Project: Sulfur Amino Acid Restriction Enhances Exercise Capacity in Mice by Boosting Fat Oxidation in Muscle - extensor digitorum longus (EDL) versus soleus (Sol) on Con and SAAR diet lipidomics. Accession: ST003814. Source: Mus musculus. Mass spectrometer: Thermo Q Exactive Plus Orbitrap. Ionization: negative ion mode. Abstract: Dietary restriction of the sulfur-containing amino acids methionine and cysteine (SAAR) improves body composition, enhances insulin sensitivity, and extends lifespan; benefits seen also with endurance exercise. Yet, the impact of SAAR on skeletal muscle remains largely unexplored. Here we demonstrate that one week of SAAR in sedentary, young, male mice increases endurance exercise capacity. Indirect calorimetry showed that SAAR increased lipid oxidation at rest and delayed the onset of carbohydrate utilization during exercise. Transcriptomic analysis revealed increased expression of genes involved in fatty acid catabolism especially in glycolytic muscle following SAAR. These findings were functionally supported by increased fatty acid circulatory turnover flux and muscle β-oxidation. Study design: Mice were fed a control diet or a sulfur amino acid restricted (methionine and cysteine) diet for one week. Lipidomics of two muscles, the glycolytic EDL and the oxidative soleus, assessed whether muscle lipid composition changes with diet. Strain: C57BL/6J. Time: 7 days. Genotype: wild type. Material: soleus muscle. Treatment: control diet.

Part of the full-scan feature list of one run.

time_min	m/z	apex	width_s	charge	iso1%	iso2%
16.63	669.580	3.0e5	15	1	50	-
16.63	750.533	1.9e5	7	-	-	-
16.63	639.630	1.8e5	11	-	-	-
16.63	780.710	1.5e5	8	-	-	-
16.63	981.871	1.2e5	10	-	-	-
16.63	689.537	1.2e5	7	-	-	-
16.63	926.684	1.1e5	8	-	-	-
16.63	715.698	1.0e5	13	-	-	-
16.65	782.607	6.1e5	14	1	53	19
16.65	878.639	5.5e5	14	1	66	50
16.65	747.561	3.3e5	8	1	49	-
16.65	706.527	2.5e5	10	1	43	-
16.65	986.739	2.4e5	24	-	-	-
16.65	289.032	1.0e5	50	-	-	-
16.65	547.546	9.9e4	7	-	-	-
16.68	984.686	4.8e5	14	1	52	16
16.68	973.522	4.0e5	11	1	59	41
16.68	914.688	3.5e5	25	-	-	-
16.68	971.525	3.3e5	10	-	-	-
16.68	928.663	2.7e5	14	1	64	-
16.68	957.728	2.2e5	13	-	-	-
16.68	685.541	1.5e5	13	-	-	-
16.68	689.682	1.3e5	8	-	-	-
16.68	956.848	1.0e5	33	-	-	-
16.68	688.626	9.5e4	11	-	-	-
16.70	856.689	8.7e5	10	1	60	-
16.70	970.665	7.1e5	10	1	71	25
16.70	836.681	7.0e5	11	1	47	-
16.70	566.552	6.7e5	10	1	42	-
16.70	871.525	3.7e5	10	-	-	-
16.70	924.673	2.8e5	7	-	-	-
16.70	650.611	1.3e5	8	-	-	-
16.72	892.693	1.0e6	32	1	33	-
16.72	951.706	2.7e5	15	-	-	-
16.72	817.801	1.3e5	8	1	76	-
16.72	204.904	1.1e5	19	-	-	-
16.72	881.639	9.5e4	11	-	-	-
16.75	729.566	5.8e5	19	-	-	-
16.75	971.721	4.2e5	10	1	36	-
16.75	899.695	3.4e5	13	-	-	-
